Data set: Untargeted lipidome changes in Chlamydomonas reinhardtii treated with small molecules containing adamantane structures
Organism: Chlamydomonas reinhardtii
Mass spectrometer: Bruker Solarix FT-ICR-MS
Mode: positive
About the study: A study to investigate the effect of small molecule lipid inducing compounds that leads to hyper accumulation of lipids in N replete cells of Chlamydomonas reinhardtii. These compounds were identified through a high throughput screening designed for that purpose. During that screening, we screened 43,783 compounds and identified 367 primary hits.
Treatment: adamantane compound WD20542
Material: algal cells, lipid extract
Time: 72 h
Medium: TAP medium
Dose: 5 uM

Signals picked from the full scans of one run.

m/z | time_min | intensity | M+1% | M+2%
748.513 | 23.10 | 2.2e7 | 48 | -
748.556 | 23.11 | 4.4e7 | 47 | -
766.566 | 23.11 | 1.3e7 | 51 | -
932.437 | 23.12 | 4.3e7 | 53 | 17
812.458 | 23.12 | 4.0e7 | 45 | -
466.270 | 23.12 | 2.2e7 | 47 | -
932.603 | 23.13 | 1.1e8 | 55 | 17
932.566 | 23.13 | 7.0e7 | 46 | 17
932.510 | 23.13 | 6.7e7 | 53 | 18
466.288 | 23.13 | 1.3e7 | 43 | -
748.447 | 23.13 | 1.2e7 | - | -
751.534 | 23.13 | 8.8e6 | 31 | -
839.550 | 23.17 | 1.7e7 | - | -
748.534 | 23.19 | 2.1e7 | 46 | -
838.471 | 23.19 | 2.0e7 | 47 | 16
958.617 | 23.19 | 1.7e7 | 54 | 21
838.414 | 23.19 | 1.6e7 | 49 | 14
903.538 | 23.19 | 1.2e7 | - | -
958.519 | 23.19 | 1.1e7 | 55 | 20
750.573 | 23.20 | 4.2e7 | 47 | 13
838.547 | 23.20 | 3.6e7 | - | -
732.561 | 23.20 | 3.3e7 | 47 | 13
750.462 | 23.25 | 2.1e7 | 46 | 13
375.264 | 23.25 | 1.0e7 | 41 | -
732.457 | 23.26 | 9.4e6 | 50 | -
776.517 | 23.26 | 8.8e6 | 52 | 17
750.521 | 23.27 | 3.9e7 | 48 | 13
776.582 | 23.27 | 2.0e7 | 45 | 14
748.506 | 23.27 | 1.5e7 | 50 | -
732.511 | 23.28 | 1.5e7 | 50 | 18
776.469 | 23.28 | 9.0e6 | 50 | 15
750.549 | 23.31 | 4.0e7 | 45 | 13
732.538 | 23.31 | 2.2e7 | 49 | -
755.501 | 23.43 | 1.4e7 | 26 | -
754.520 | 23.45 | 3.7e7 | 52 | -
728.529 | 23.45 | 1.4e7 | 47 | 13
770.494 | 23.46 | 2.1e7 | 45 | 15
754.434 | 23.46 | 2.0e7 | 49 | 14
377.251 | 23.46 | 9.0e6 | 48 | -
1690.914 | 23.47 | 1.1e7 | 89 | 47
